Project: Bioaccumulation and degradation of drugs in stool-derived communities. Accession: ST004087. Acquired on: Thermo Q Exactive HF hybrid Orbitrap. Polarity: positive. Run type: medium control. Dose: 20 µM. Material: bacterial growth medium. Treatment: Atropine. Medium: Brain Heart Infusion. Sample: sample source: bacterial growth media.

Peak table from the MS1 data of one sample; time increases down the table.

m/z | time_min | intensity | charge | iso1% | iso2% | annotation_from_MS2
102.1281 | 0.42 | 1.1e7 | 1 | 6 | - | C6H16N+
461.2948 | 0.42 | 8.4e6 | 1 | 28 | - |
113.9639 | 0.42 | 8.1e6 | - | - | - |
135.1017 | 0.42 | 7.1e6 | - | - | - |
211.1442 | 0.43 | 1.2e8 | 1 | 11 | 1 |
110.0203 | 0.43 | 3.0e7 | - | - | - |
98.5124 | 0.43 | 2.2e7 | - | - | - |
328.9156 | 0.43 | 2.1e7 | 1 | 10 | 12 |
352.0957 | 0.43 | 1.4e7 | 1 | 15 | - |
287.8889 | 0.43 | 1.3e7 | 1 | 5 | 10 |
84.0812 | 0.43 | 7.7e6 | - | - | - |
180.1020 | 0.43 | 6.8e6 | 1 | 10 | - |
265.0973 | 0.43 | 6.6e6 | 1 | 21 | - |
167.1180 | 0.43 | 6.6e6 | 1 | 12 | - |
79.0217 | 0.43 | 6.4e6 | - | - | - |
60.0450 | 0.43 | 5.8e6 | - | - | - |
154.9903 | 0.43 | 5.8e6 | - | - | - |
111.0920 | 0.43 | 5.7e6 | - | - | - |
305.8995 | 0.43 | 5.4e6 | 1 | 10 | 10 |
245.1286 | 0.44 | 6.7e7 | 1 | 15 | 1 |
197.1286 | 0.44 | 4.5e7 | 1 | 11 | - |
345.0534 | 0.44 | 8.0e6 | 1 | 17 | - |
105.0372 | 0.44 | 1.1e7 | 1 | 4 | - |
156.1020 | 0.44 | 9.2e6 | 1 | 9 | - | C8H14NO2+
144.0478 | 0.44 | 7.5e6 | 1 | 7 | 6 |
284.1394 | 0.44 | 5.4e6 | - | - | - |
229.1006 | 0.45 | 2.7e7 | 1 | 12 | 5 | C10H17N2O2S+
152.0707 | 0.45 | 1.0e7 | 1 | 7 | 5 | C8H10NO2+
110.0603 | 0.46 | 1.6e7 | - | - | - | C6H8NO+
153.1023 | 0.46 | 1.2e7 | - | - | - | C8H13N2O+
165.1023 | 0.46 | 1.2e7 | 1 | 9 | - | C9H13N2O+
114.0916 | 0.46 | 5.2e6 | 1 | 7 | - |
142.0863 | 0.47 | 1.1e7 | 1 | 8 | - |
338.0798 | 0.47 | 5.8e6 | 1 | 15 | - |
96.0447 | 0.47 | 6.8e6 | - | - | - |
162.0662 | 0.50 | 4.6e6 | - | - | - | C8H8N3O+
197.0009 | 0.50 | 5.2e6 | - | - | - |
241.1547 | 0.51 | 1.2e7 | 1 | 12 | - | C12H21N2O3+
102.1280 | 0.51 | 5.9e6 | - | - | - | C6H16N+
125.0711 | 0.51 | 5.6e6 | 1 | 8 | - | C6H9N2O+
202.1438 | 0.51 | 7.6e6 | 1 | 12 | - | C10H20NO3+
79.0217 | 0.51 | 6.8e6 | - | - | - |
139.0867 | 0.52 | 3.4e7 | 1 | 7 | - | C7H11N2O+
93.0372 | 0.53 | 1.7e7 | 1 | 3 | 4 |
195.1129 | 0.53 | 1.3e7 | 1 | 10 | - | C10H15N2O2+
98.5124 | 0.53 | 6.0e6 | - | - | - |
79.0217 | 0.53 | 3.2e7 | - | - | - |
181.0972 | 0.53 | 5.5e6 | 1 | 11 | - |
86.0605 | 0.54 | 2.2e7 | 1 | 5 | - |
430.2009 | 0.54 | 1.1e7 | 1 | 22 | 4 | C19H32N3O6S+
227.1391 | 0.54 | 7.9e6 | 1 | 13 | - | C11H19N2O3+
114.0552 | 0.54 | 7.3e6 | - | - | - | C5H8NO2+
100.0760 | 0.55 | 1.1e8 | 1 | 6 | - |
261.1235 | 0.55 | 1.7e7 | 1 | 17 | - | cyclo(tyrosyl-prolyl), C14H16N2O3 [M+H]+
361.0484 | 0.55 | 5.3e6 | 1 | 16 | - |
219.9726 | 0.56 | 5.0e7 | 1 | 4 | 6 |
178.9460 | 0.56 | 1.6e7 | - | - | - |
126.4942 | 0.56 | 4.5e6 | - | - | - |
300.2018 | 0.56 | 4.5e6 | - | - | - | C12H26O7 [M+NH4]+
79.0216 | 0.57 | 2.7e9 | 1 | 1 | 6 |
80.0210 | 0.57 | 3.5e7 | - | - | - |
135.4995 | 0.57 | 5.7e6 | - | - | - |
79.0216 | 0.58 | 4.5e9 | 1 | 3 | 4 |
157.0352 | 0.58 | 5.6e8 | - | - | - | C4H13O2S2+
252.1231 | 0.58 | 4.6e6 | - | - | - | C13H18NO4+
256.9599 | 0.58 | 6.7e7 | 1 | 5 | 8 |
110.0603 | 0.58 | 3.3e7 | 1 | 7 | - | C6H8NO+
144.9878 | 0.59 | 2.2e7 | - | - | - |
101.0035 | 0.60 | 5.8e6 | - | - | - |
80.0210 | 0.61 | 5.1e7 | - | - | - |
79.0216 | 0.62 | 5.3e9 | 1 | 3 | 6 |
157.0352 | 0.62 | 8.2e8 | 1 | 4 | 9 | C4H13O2S2+
61.0112 | 0.62 | 2.4e7 | - | - | - |
158.0346 | 0.62 | 1.3e7 | - | - | - |
120.0480 | 0.63 | 1.3e7 | - | - | - |
79.0216 | 0.64 | 5.0e9 | 1 | 3 | - |
123.0555 | 0.64 | 9.4e7 | 1 | 6 | - | Nicotinamide, C6H6N2O [M+H]+
63.9982 | 0.64 | 2.6e7 | - | - | - |
80.0211 | 0.67 | 3.0e7 | - | - | - |
183.1129 | 0.68 | 6.3e6 | - | - | - | C9H15N2O2+
110.0603 | 0.69 | 3.1e7 | - | - | - | C6H8NO+
261.1235 | 0.69 | 2.3e7 | 1 | 15 | - | cyclo(tyrosyl-prolyl), C14H16N2O3 [M+H]+
167.0816 | 0.69 | 5.7e6 | - | - | - | C8H11N2O2+
199.1078 | 0.69 | 9.8e6 | 1 | 17 | - |
79.0216 | 0.70 | 2.6e9 | - | - | - |
80.0212 | 0.71 | 1.5e7 | - | - | - |
169.0972 | 0.71 | 7.4e6 | - | - | - | C8H13N2O2+
218.1387 | 0.71 | 6.4e6 | 1 | 11 | - | C10H20NO4+
86.0604 | 0.72 | 1.2e7 | - | - | - |
126.0551 | 0.72 | 1.1e7 | 1 | 8 | - | C6H8NO2+
155.0816 | 0.73 | 7.7e6 | 1 | 8 | - |
102.1280 | 0.73 | 7.6e6 | - | - | - | C6H16N+
227.1391 | 0.73 | 4.7e6 | 1 | 13 | - |
86.0605 | 0.74 | 3.7e7 | 1 | 5 | - |
146.0813 | 0.74 | 2.7e7 | 1 | 7 | - | C6H12NO3+
144.9822 | 0.74 | 7.0e6 | - | - | - |
80.0211 | 0.75 | 8.3e6 | - | - | - |
193.1700 | 0.77 | 7.8e6 | - | - | - | C12H21N2+
98.0604 | 0.77 | 6.2e6 | 1 | 6 | - |
141.9587 | 0.79 | 6.9e6 | 1 | 5 | 7 |
182.9852 | 0.79 | 2.5e7 | 1 | 4 | 15 |
179.1543 | 0.79 | 1.6e7 | 1 | 10 | - |
314.2075 | 0.79 | 1.4e7 | 1 | 18 | 2 |
80.0250 | 0.79 | 1.1e7 | - | - | - |
88.1125 | 0.79 | 4.8e6 | - | - | - |
169.0761 | 0.79 | 4.8e6 | - | - | - |
205.1700 | 0.79 | 4.7e6 | 1 | 16 | - |
140.0707 | 0.80 | 1.0e7 | 1 | 8 | - | C7H10NO2+
182.1288 | 0.80 | 7.5e6 | 1 | 11 | - |
185.0969 | 0.82 | 5.3e6 | 1 | 9 | - |
213.1386 | 0.83 | 6.8e6 | - | - | - | C14H17N2+
165.1387 | 0.85 | 2.7e7 | 1 | 10 | - | C10H17N2+
191.1543 | 0.85 | 1.0e7 | 1 | 11 | - | C12H19N2+
293.1132 | 0.86 | 8.2e6 | - | - | - |
79.0217 | 0.88 | 2.1e8 | - | - | - |
185.0922 | 0.88 | 7.0e6 | 1 | 9 | - |
157.0972 | 0.88 | 6.1e6 | 1 | 9 | - |
199.1230 | 0.88 | 9.9e6 | - | - | - | C13H15N2+
250.1163 | 0.88 | 6.7e6 | 1 | 11 | - |
298.0969 | 0.89 | 9.7e7 | 1 | 11 | 4 | 5'-methylthioadenosine, C11H15N5O3S [M+H]+
213.1234 | 0.89 | 6.5e6 | 1 | 11 | - | C10H17N2O3+
136.0618 | 0.89 | 4.7e6 | - | - | - | C5H6N5+
228.1344 | 0.91 | 6.0e7 | 1 | 10 | - | C10H18N3O3+
211.1078 | 0.91 | 1.2e7 | 1 | 11 | - | C10H15N2O3+
151.1230 | 0.92 | 3.6e7 | 1 | 9 | - | C9H15N2+
260.1646 | 0.92 | 6.4e6 | 1 | 18 | - |
185.1074 | 0.94 | 9.3e6 | 1 | 15 | - | C12H13N2+
61.0402 | 0.95 | 5.6e6 | - | - | - |
243.1341 | 0.96 | 1.3e7 | 1 | 11 | - | C11H19N2O4+
262.1188 | 0.96 | 7.0e6 | 1 | 16 | - | C13H16N3O3+
186.0762 | 0.96 | 6.5e6 | 1 | 9 | - | C8H12NO4+
79.0217 | 0.97 | 1.5e8 | - | - | - |
220.1180 | 0.98 | 6.2e7 | 1 | 10 | 1 | pantothenic acid, C9H17NO5 [M+H]+
183.0916 | 1.00 | 6.9e6 | - | - | - |
242.1000 | 1.00 | 5.8e6 | - | - | - |
199.1078 | 1.02 | 3.8e7 | 1 | 11 | 1 | C9H15N2O3+
242.1500 | 1.03 | 7.6e7 | 1 | 9 | - |
225.1234 | 1.03 | 1.5e7 | 1 | 11 | - | C11H17N2O3+
132.1020 | 1.03 | 1.6e7 | 1 | 7 | - | C6H14NO2+
264.1320 | 1.03 | 1.2e7 | 1 | 13 | - |
411.2603 | 1.04 | 2.1e7 | 1 | 23 | - | C20H35N4O5+
175.1078 | 1.05 | 1.4e7 | 1 | 8 | - |
185.0921 | 1.05 | 1.3e7 | 1 | 8 | - |
86.0968 | 1.05 | 5.1e6 | 1 | 7 | - |
124.0395 | 1.05 | 3.6e7 | 1 | 7 | - | C6H6NO2+
81.0174 | 1.06 | 4.8e6 | - | - | - |
102.1280 | 1.08 | 1.1e7 | - | - | - | C6H16N+
215.1390 | 1.08 | 6.5e6 | - | - | - |
330.2024 | 1.09 | 1.4e7 | 1 | 15 | 2 | C15H28N3O5+
214.1186 | 1.09 | 1.2e7 | - | - | - | C9H16N3O3+
427.2552 | 1.09 | 1.1e7 | 1 | 20 | 4 | C20H35N4O6+
124.0871 | 1.10 | 8.3e6 | - | - | - | C6H10N3+
227.1026 | 1.11 | 4.3e7 | 1 | 12 | 1 |
209.0921 | 1.11 | 9.7e6 | 1 | 9 | - | C10H13N2O3+
140.0818 | 1.11 | 8.2e6 | - | - | - | C6H10N3O+
198.1853 | 1.11 | 7.6e6 | - | - | - | C12H24NO+
246.0908 | 1.11 | 5.6e6 | - | - | - | C9H16N3O3S+
79.0217 | 1.12 | 9.1e7 | - | - | - |
150.0774 | 1.13 | 7.1e6 | 1 | 7 | - |
195.1492 | 1.13 | 5.3e6 | 1 | 13 | - | C11H19N2O+
81.0174 | 1.15 | 4.5e6 | - | - | - |
229.1183 | 1.15 | 5.0e6 | 1 | 14 | - | C10H17N2O4+
195.0765 | 1.17 | 2.7e7 | 1 | 9 | - | C9H11N2O3+
212.1030 | 1.18 | 7.2e7 | 1 | 10 | - | C9H14N3O3+
170.0812 | 1.18 | 2.4e7 | 1 | 8 | 2 | C8H12NO3+
226.1186 | 1.18 | 1.9e7 | 1 | 11 | - | C10H16N3O3+
178.1339 | 1.18 | 1.1e7 | 1 | 10 | - | C10H16N3+
171.0764 | 1.18 | 6.4e6 | 1 | 8 | - |
123.0918 | 1.19 | 8.4e6 | - | - | - | C7H11N2+
132.1020 | 1.20 | 5.7e6 | - | - | - | C6H14NO2+
184.1081 | 1.21 | 1.2e7 | 1 | 9 | - | C8H14N3O2+
245.0955 | 1.21 | 6.5e7 | 1 | 10 | 5 |
181.0971 | 1.21 | 9.3e6 | 1 | 9 | - | C9H13N2O2+
282.1197 | 1.22 | 5.4e6 | 1 | 11 | - |
137.1074 | 1.23 | 3.6e7 | 1 | 8 | - | C8H13N2+
149.1074 | 1.24 | 9.0e6 | 1 | 10 | - | C9H13N2+
111.0919 | 1.24 | 5.0e6 | - | - | - | C6H11N2+
88.1125 | 1.25 | 6.6e6 | - | - | - | C5H14N+
277.1378 | 1.28 | 6.5e6 | 1 | 10 | - |
86.0604 | 1.28 | 9.7e6 | - | - | - |
259.1078 | 1.29 | 5.6e6 | 1 | 10 | - |
276.1344 | 1.30 | 4.6e7 | - | - | - | C14H18N3O3+
196.1697 | 1.30 | 1.7e7 | - | - | - | C12H22NO+
123.0918 | 1.30 | 1.4e7 | - | - | - | C7H11N2+
124.0871 | 1.30 | 1.0e7 | - | - | - | C6H10N3+
228.1343 | 1.30 | 9.2e6 | 1 | 9 | - | C10H18N3O3+
183.1129 | 1.30 | 7.2e6 | 1 | 10 | - |
102.1280 | 1.30 | 7.0e6 | - | - | - |
342.2024 | 1.30 | 5.1e6 | 1 | 19 | - | C16H28N3O5+
206.1024 | 1.30 | 1.7e7 | 1 | 8 | 2 | C8H16NO5+
147.0765 | 1.30 | 1.0e7 | 1 | 5 | - |
301.1296 | 1.30 | 5.4e6 | 1 | 18 | - |
102.1280 | 1.32 | 7.2e6 | - | - | - | C6H16N+
72.5427 | 1.34 | 7.9e6 | - | - | - |
290.1599 | 1.36 | 6.5e6 | - | - | - |
123.0918 | 1.37 | 2.8e7 | 1 | 8 | - | C7H11N2+
167.1180 | 1.38 | 5.0e6 | 1 | 10 | - | C9H15N2O+
227.1027 | 1.41 | 2.5e7 | 1 | 10 | - |
102.1280 | 1.41 | 7.1e6 | - | - | - | C6H16N+
135.0918 | 1.42 | 9.1e6 | 1 | 9 | - |
158.0812 | 1.42 | 2.2e7 | - | - | - | C7H12NO3+
124.0871 | 1.46 | 1.1e7 | - | - | - | C6H10N3+
212.1030 | 1.47 | 4.9e7 | 1 | 13 | - | C9H14N3O3+
72.5428 | 1.48 | 1.5e7 | - | - | - |
290.1749 | 1.50 | 1.4e9 | 1 | 19 | 2 | C17H24NO3+
72.5436 | 1.50 | 1.6e7 | - | - | - |
473.2316 | 1.50 | 4.8e6 | 1 | 21 | - |
72.5441 | 1.51 | 1.1e7 | - | - | - |
88.1124 | 1.54 | 1.2e7 | - | - | - | C5H14N+
79.0217 | 1.55 | 4.5e7 | - | - | - |
184.0638 | 1.57 | 3.2e7 | 1 | 5 | 4 | C5H14NO4S+
88.1125 | 1.57 | 1.5e7 | - | - | - | C5H14N+
124.0871 | 1.57 | 1.4e7 | 1 | 6 | - | C6H10N3+
245.0955 | 1.57 | 4.0e7 | 1 | 10 | 4 | C10H17N2O3S+
105.0701 | 1.57 | 9.4e6 | - | - | - | C8H9+
109.0763 | 1.59 | 2.2e7 | 1 | 7 | - | C6H9N2+
88.1125 | 1.59 | 1.9e7 | 1 | 6 | - | C5H14N+
226.1186 | 1.59 | 1.5e7 | 1 | 12 | 2 | C10H16N3O3+
124.0871 | 1.59 | 1.3e7 | 1 | 7 | - | C6H10N3+
79.0217 | 1.59 | 4.3e7 | - | - | - |
105.0702 | 1.59 | 1.6e7 | - | - | - | C8H9+
94.0655 | 1.62 | 4.8e6 | 1 | 6 | - | C6H8N+
328.1868 | 1.62 | 1.1e7 | 1 | 15 | - | C15H26N3O5+
136.0618 | 1.65 | 3.9e8 | 1 | 6 | - | C5H6N5+
378.1885 | 1.65 | 1.1e7 | 1 | 19 | 3 |
485.2608 | 1.65 | 9.0e6 | 1 | 27 | 4 |
243.1340 | 1.66 | 6.0e7 | 1 | 12 | 1 |
137.0589 | 1.66 | 7.2e6 | 1 | 6 | - |
194.1652 | 1.66 | 7.2e6 | 1 | 13 | 3 | C11H20N3+
153.1023 | 1.66 | 6.6e6 | 1 | 10 | - | C8H13N2O+
105.0702 | 1.67 | 3.0e7 | 1 | 8 | - | C8H9+
122.0966 | 1.67 | 2.7e7 | 1 | 9 | - | C8H12N+
186.0873 | 1.68 | 5.1e6 | 1 | 9 | - | C7H12N3O3+
79.0217 | 1.69 | 4.3e7 | - | - | - |
219.0799 | 1.69 | 1.6e7 | 1 | 9 | 6 | C8H15N2O3S+
272.1003 | 1.69 | 1.4e7 | 1 | 9 | - |
84.0812 | 1.70 | 4.8e6 | - | - | - | C5H10N+
137.0458 | 1.71 | 2.0e8 | 1 | 6 | - |
74.0969 | 1.71 | 4.6e6 | - | - | - |
404.1427 | 1.72 | 3.5e7 | 1 | 16 | 2 |
206.1024 | 1.72 | 1.1e7 | 1 | 10 | - | C8H16NO5+
268.1040 | 1.73 | 5.3e8 | 1 | 11 | 1 | C10H14N5O4+
164.0819 | 1.73 | 3.2e7 | 1 | 8 | - | C8H10N3O+
250.1047 | 1.73 | 1.1e7 | 1 | 10 | - |
200.1030 | 1.73 | 1.1e7 | 1 | 9 | - | C8H14N3O3+
183.0764 | 1.73 | 6.6e6 | - | - | - |
67.0262 | 1.73 | 5.8e6 | - | - | - |
269.1013 | 1.73 | 5.7e6 | - | - | - |
60.0449 | 1.74 | 6.5e6 | - | - | - |
223.1440 | 1.74 | 5.4e6 | 1 | 13 | - | C12H19N2O2+
67.0252 | 1.74 | 5.2e6 | - | - | - |
115.0634 | 1.75 | 1.2e7 | - | - | - |
84.0812 | 1.75 | 6.0e6 | - | - | - | C5H10N+
214.0896 | 1.75 | 4.1e7 | - | - | - |
381.1628 | 1.75 | 4.8e6 | 1 | 24 | - |
114.0663 | 1.76 | 1.4e9 | 1 | 4 | - | C4H8N3O+
227.1250 | 1.76 | 3.4e8 | 1 | 9 | - | C8H15N6O2+
95.0607 | 1.76 | 1.9e7 | 1 | 5 | - |
102.1280 | 1.76 | 1.7e7 | 1 | 6 | - | C6H16N+
228.1221 | 1.76 | 7.3e6 | - | - | - |
172.1193 | 1.76 | 5.5e6 | - | - | - |
83.0608 | 1.76 | 4.9e6 | - | - | - |
129.1023 | 1.77 | 1.3e7 | 1 | 8 | - | C6H13N2O+
86.0968 | 1.77 | 9.3e6 | 1 | 5 | - | C5H12N+
117.0852 | 1.77 | 7.7e6 | - | - | - |
99.0920 | 1.77 | 6.6e6 | - | - | - | C5H11N2+
104.1260 | 1.79 | 9.3e6 | - | - | - |
102.1280 | 1.80 | 1.4e7 | - | - | - | C6H16N+
84.0812 | 1.80 | 1.0e7 | 1 | 7 | - | C5H10N+
113.1637 | 1.81 | 1.6e7 | 1 | 6 | - |
104.1072 | 1.83 | 2.4e9 | 1 | 6 | - | C5H14NO [M]+
105.1043 | 1.83 | 9.3e6 | - | - | - |
167.0927 | 1.83 | 9.9e6 | 1 | 8 | - |
188.1281 | 1.85 | 4.7e6 | - | - | - |
139.0866 | 1.86 | 4.8e6 | - | - | - | C7H11N2O+
79.0216 | 1.86 | 2.9e7 | - | - | - |
409.2445 | 1.86 | 5.7e6 | 1 | 25 | - | C20H33N4O5+
156.0768 | 1.87 | 4.9e6 | - | - | - | C6H10N3O2+
124.0871 | 1.88 | 1.3e7 | 1 | 8 | - | C6H10N3+
140.0819 | 1.88 | 9.4e6 | 1 | 6 | - |
194.1652 | 1.88 | 1.9e7 | 1 | 11 | - | C11H20N3+
211.1190 | 1.88 | 6.6e6 | 1 | 9 | - | C9H15N4O2+
153.1022 | 1.88 | 4.7e6 | 1 | 10 | - | C8H13N2O+
79.0217 | 1.89 | 3.0e7 | - | - | - |
602.2644 | 1.89 | 5.9e6 | 1 | 36 | 8 | C29H40N5O7S+
166.0724 | 1.90 | 1.5e7 | 1 | 6 | - |
277.1184 | 1.90 | 1.2e7 | 1 | 15 | - |
358.2701 | 1.90 | 8.5e6 | 1 | 19 | 3 |
314.1710 | 1.90 | 8.0e6 | 1 | 14 | - | C14H24N3O5+
88.0761 | 1.90 | 5.9e6 | 1 | 4 | - |
340.1868 | 1.90 | 5.4e6 | 1 | 18 | - |
154.0724 | 1.91 | 1.5e7 | 1 | 5 | - | C5H7N5O [M+H]+
292.1292 | 1.91 | 1.1e7 | 1 | 18 | - | C14H18N3O4+
156.1132 | 1.92 | 6.6e6 | 1 | 7 | - | C7H14N3O+
85.1326 | 1.92 | 4.6e7 | 1 | 2 | - |
273.1598 | 1.92 | 4.9e6 | 1 | 16 | - | C16H21N2O2+
279.1704 | 1.93 | 2.0e7 | 1 | 15 | 1 |
457.2294 | 1.93 | 1.4e7 | 1 | 22 | 4 | C20H33N4O8+
229.1183 | 1.94 | 7.8e7 | 1 | 10 | 1 | C10H17N2O4+
142.1227 | 1.94 | 6.2e6 | 1 | 9 | - |
121.0649 | 1.94 | 1.0e7 | 1 | 9 | - | C8H9O+
174.1125 | 1.94 | 8.4e6 | 1 | 8 | - | C8H16NO3+
473.2761 | 1.94 | 4.9e6 | 1 | 26 | - | C25H37N4O5+
316.1292 | 1.95 | 2.1e7 | - | - | - |
79.0216 | 1.97 | 2.7e7 | - | - | - |
74.0717 | 1.97 | 2.0e7 | 1 | 3 | - |
376.2232 | 1.97 | 1.5e7 | 1 | 22 | - |
183.1128 | 1.97 | 1.3e7 | 1 | 10 | - |
209.1284 | 1.97 | 1.0e7 | 1 | 11 | - | C11H17N2O2+
126.0662 | 1.97 | 4.8e6 | 1 | 6 | - | 5-methylcytosine, C5H7N3O [M+H]+
255.1703 | 1.97 | 1.3e7 | 1 | 13 | 2 | C13H23N2O3+
74.0717 | 1.98 | 3.6e7 | 1 | 2 | - |
194.1652 | 1.99 | 1.4e7 | 1 | 11 | - | C11H20N3+
90.0917 | 1.99 | 5.1e6 | - | - | - |
130.0975 | 1.99 | 2.7e8 | 1 | 0 | - | C5H12N3O+
112.0871 | 1.99 | 2.8e7 | 1 | 5 | - |
344.2544 | 1.99 | 1.5e7 | 1 | 19 | 4 |
131.1009 | 1.99 | 1.5e7 | 1 | 2 | - |
211.1441 | 1.99 | 9.6e6 | 1 | 11 | - |
289.1546 | 1.99 | 9.3e6 | 1 | 18 | - | C16H21N2O3+
285.1345 | 1.99 | 4.8e6 | 1 | 21 | - |
251.1502 | 2.00 | 2.6e8 | 1 | 13 | 1 |
104.1074 | 2.00 | 7.6e6 | - | - | - | C5H14NO [M]+
496.2767 | 2.01 | 4.0e7 | 1 | 25 | 4 | C23H38N5O7+
70.0656 | 2.01 | 2.3e7 | 1 | 5 | - |
127.1231 | 2.01 | 1.6e7 | 1 | 7 | - | C7H15N2+
237.1234 | 2.02 | 5.6e6 | 1 | 11 | - | C12H17N2O3+
139.0866 | 2.02 | 5.0e6 | 1 | 8 | - | C7H11N2O+
308.1718 | 2.03 | 2.1e7 | 1 | 14 | 2 |
245.1860 | 2.03 | 1.6e8 | 1 | 13 | 1 | C12H25N2O3+
112.0508 | 2.03 | 4.8e7 | 1 | 4 | - |
180.1496 | 2.03 | 7.6e6 | 1 | 11 | - | C10H18N3+
356.2294 | 2.03 | 5.9e6 | 1 | 16 | - |
473.2763 | 2.04 | 3.5e7 | 1 | 26 | 4 | C25H37N4O5+
74.0605 | 2.04 | 2.6e7 | 1 | 4 | - |
342.2389 | 2.04 | 1.3e7 | 1 | 16 | 2 | diprotin A, C17H31N3O4 [M+H]+
317.1344 | 2.04 | 9.9e6 | 1 | 14 | 2 | C13H21N2O7+
197.1285 | 2.04 | 5.5e6 | 1 | 10 | - | C10H17N2O2+
889.4820 | 2.05 | 1.3e7 | 1 | 51 | 14 |
74.0605 | 2.05 | 3.4e7 | 1 | 3 | - |
265.1547 | 2.05 | 8.0e6 | 1 | 14 | - |
318.2176 | 2.05 | 5.9e6 | 1 | 21 | - |
285.1346 | 2.06 | 2.3e7 | 1 | 17 | - |
237.1346 | 2.07 | 7.8e6 | - | - | - | C11H17N4O2+
142.1227 | 2.08 | 4.9e6 | 1 | 11 | - |
194.0924 | 2.08 | 4.8e6 | 1 | 11 | - |
308.1717 | 2.08 | 1.3e7 | 1 | 13 | - |
272.1645 | 2.08 | 6.2e6 | 2 | 31 | - |
269.1067 | 2.09 | 1.4e7 | 1 | 11 | 4 | C11H17N4O2S+
636.3392 | 2.09 | 4.7e6 | 1 | 43 | 11 | C34H46N5O7+
279.1703 | 2.10 | 2.9e7 | 1 | 16 | 1 |
261.0904 | 2.10 | 1.5e7 | 1 | 11 | 4 | C10H17N2O4S+
330.2387 | 2.10 | 8.8e6 | 1 | 18 | 2 |
318.1811 | 2.10 | 6.7e6 | 1 | 19 | - |
242.1134 | 2.10 | 4.7e6 | 1 | 10 | - |
427.2915 | 2.10 | 2.6e7 | 1 | 22 | 4 | C21H39N4O5+
505.3021 | 2.10 | 1.2e7 | 1 | 30 | 6 |
263.1423 | 2.10 | 7.6e6 | 1 | 11 | - | C11H23N2O3S+
241.1546 | 2.10 | 5.3e6 | 1 | 11 | - | C12H21N2O3+
137.0458 | 2.11 | 7.5e6 | 1 | 6 | - |
160.1332 | 2.12 | 1.6e7 | 1 | 8 | - | C8H18NO2+
230.1134 | 2.12 | 5.7e6 | - | - | - |
661.4030 | 2.12 | 5.7e6 | 1 | 32 | - | C32H53N8O7+
235.1187 | 2.12 | 1.3e9 | 1 | 12 | 1 |
236.1161 | 2.12 | 1.7e7 | - | - | - |
469.2306 | 2.12 | 9.1e6 | 1 | 30 | - | C22H29N8O4+
237.1345 | 2.13 | 2.5e7 | 1 | 10 | - | C11H17N4O2+
627.3499 | 2.14 | 3.1e7 | 1 | 36 | 8 |
328.2230 | 2.14 | 1.0e7 | 1 | 16 | - |
270.1924 | 2.14 | 7.0e7 | 1 | 13 | 1 | C12H24N5O2+
111.0443 | 2.15 | 1.8e7 | 1 | 7 | - | C6H7O2+
116.0820 | 2.15 | 1.1e7 | 1 | 5 | - | C4H10N3O+
60.0561 | 2.16 | 1.1e7 | - | - | - |
146.1175 | 2.16 | 8.7e6 | 1 | 9 | - | C7H16NO2+
229.0971 | 2.16 | 4.8e6 | 1 | 13 | - |
491.2866 | 2.17 | 3.2e7 | 1 | 26 | 5 |
231.1126 | 2.17 | 1.3e7 | 1 | 16 | - |
439.2914 | 2.18 | 1.8e7 | 1 | 24 | 3 | C22H39N4O5+
316.2231 | 2.18 | 5.8e6 | 1 | 18 | - | C15H30N3O4+
195.1128 | 2.18 | 4.9e6 | 1 | 13 | - | C10H15N2O2+
152.0566 | 2.19 | 6.7e7 | 1 | 8 | - | C5H6N5O+
242.1862 | 2.19 | 6.4e7 | 1 | 12 | 1 | C12H24N3O2+
362.2078 | 2.19 | 5.0e6 | 1 | 25 | - |
276.1707 | 2.19 | 5.0e6 | - | - | - | C15H22N3O2+
397.2082 | 2.19 | 5.5e7 | 1 | 19 | 2 | C18H29N4O6+
558.3287 | 2.20 | 2.0e7 | 1 | 31 | 6 |
627.3720 | 2.20 | 7.3e6 | 1 | 31 | - |
382.2197 | 2.20 | 6.6e6 | 1 | 18 | - |
304.1766 | 2.21 | 3.0e7 | 1 | 16 | - |
288.1488 | 2.21 | 1.0e7 | 1 | 13 | - |
304.1658 | 2.21 | 5.0e6 | 1 | 12 | - |
530.2977 | 2.22 | 4.3e7 | 1 | 29 | 5 | C27H40N5O6+
265.1547 | 2.22 | 1.4e7 | 1 | 16 | - | Valylphenylalanine, C14H20N2O3 [M+H]+
231.1703 | 2.22 | 1.2e8 | 1 | 12 | 1 | C11H23N2O3+
300.1554 | 2.22 | 1.1e7 | 1 | 13 | - | C13H22N3O5+
256.1768 | 2.23 | 2.6e7 | 1 | 11 | - | C11H22N5O2+
212.1030 | 2.24 | 2.2e7 | 1 | 9 | - | C9H14N3O3+
301.1295 | 2.24 | 9.9e6 | 1 | 17 | - | C15H17N4O3+
393.2231 | 2.24 | 7.1e6 | 1 | 20 | - | C17H33N2O8+
295.1652 | 2.24 | 5.2e6 | 1 | 16 | - | C15H23N2O4+
